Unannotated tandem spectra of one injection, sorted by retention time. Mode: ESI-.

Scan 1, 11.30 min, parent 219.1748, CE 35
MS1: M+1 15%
{"mz": [78.9577,219.1749], "I": [1,100]}

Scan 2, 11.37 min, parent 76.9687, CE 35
{"mz": [52.8975,59.9838,76.9686], "I": [1,2,100]}

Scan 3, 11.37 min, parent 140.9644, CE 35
{"mz": [74.9924,122.9056], "I": [100,5]}

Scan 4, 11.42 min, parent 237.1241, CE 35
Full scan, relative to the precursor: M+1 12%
{"mz": [59.0124,61.9870,78.9577,114.9585,166.0532,188.1038,193.1340,218.9106,237.1240], "I": [7,7,8,3,37,4,16,10,100]}

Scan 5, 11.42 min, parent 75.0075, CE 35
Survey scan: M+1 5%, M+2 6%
{"mz": [50.1030,54.1509,56.8354,68.3956,72.9918,75.0074], "I": [1,1,1,2,6,100]}

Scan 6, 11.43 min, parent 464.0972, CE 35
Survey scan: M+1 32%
{"mz": [78.9577,109.0529,128.0340,143.0448,148.0379,151.9429,160.0063,166.0528,171.0506,179.0451,210.0876,254.0786,272.0887,306.0764,364.7818,383.9847], "I": [12,7,51,100,9,9,19,15,9,17,19,22,16,20,8,10]}

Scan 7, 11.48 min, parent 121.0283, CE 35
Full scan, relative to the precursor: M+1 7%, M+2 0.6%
{"mz": [51.9130,90.8615,93.0330,94.9918,101.9806,121.0282], "I": [2,2,10,18,2,100]}

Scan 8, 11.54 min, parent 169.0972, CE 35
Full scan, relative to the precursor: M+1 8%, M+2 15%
{"mz": [60.0843,71.0123,125.0959,169.0972], "I": [7,9,13,100]}

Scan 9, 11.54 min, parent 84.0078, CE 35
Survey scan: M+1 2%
{"mz": [53.6687], "I": [100]}

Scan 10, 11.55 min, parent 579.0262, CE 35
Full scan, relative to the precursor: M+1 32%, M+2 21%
{"mz": [78.9577,96.9683,111.0188,138.9787,158.9242,176.9349,192.9896,211.0007,254.9903,272.9570,290.9671,305.0178,323.0282,384.9836,402.9947], "I": [87,34,70,3,100,4,7,4,20,29,8,17,20,22,30]}

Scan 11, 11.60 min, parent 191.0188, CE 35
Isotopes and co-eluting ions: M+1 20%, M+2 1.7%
{"mz": [73.0280,85.0281,87.0074,90.9703,111.0075,129.0178,164.9383,173.0086,191.0186], "I": [5,31,63,6,100,7,14,3,8]}

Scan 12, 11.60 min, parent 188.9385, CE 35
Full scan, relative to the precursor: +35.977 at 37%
{"mz": [56.9945,59.9839,74.9923,87.0073,114.9635,148.9608,188.9383], "I": [77,13,4,5,13,29,100]}

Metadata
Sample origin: Mus musculus
MS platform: Thermo Q Exactive Orbitrap
Study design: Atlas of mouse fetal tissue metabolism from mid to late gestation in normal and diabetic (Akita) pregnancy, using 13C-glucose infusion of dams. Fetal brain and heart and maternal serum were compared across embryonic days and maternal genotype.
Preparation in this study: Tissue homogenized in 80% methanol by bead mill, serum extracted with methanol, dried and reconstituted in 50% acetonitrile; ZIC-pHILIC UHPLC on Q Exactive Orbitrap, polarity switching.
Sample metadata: treatment: 13C-glucose infusion of dam for 3 hours; genotype: Akita diabetic dam; material: fetal heart; health: diabetic pregnancy (hyperglycemic); time: embryonic day 10
Data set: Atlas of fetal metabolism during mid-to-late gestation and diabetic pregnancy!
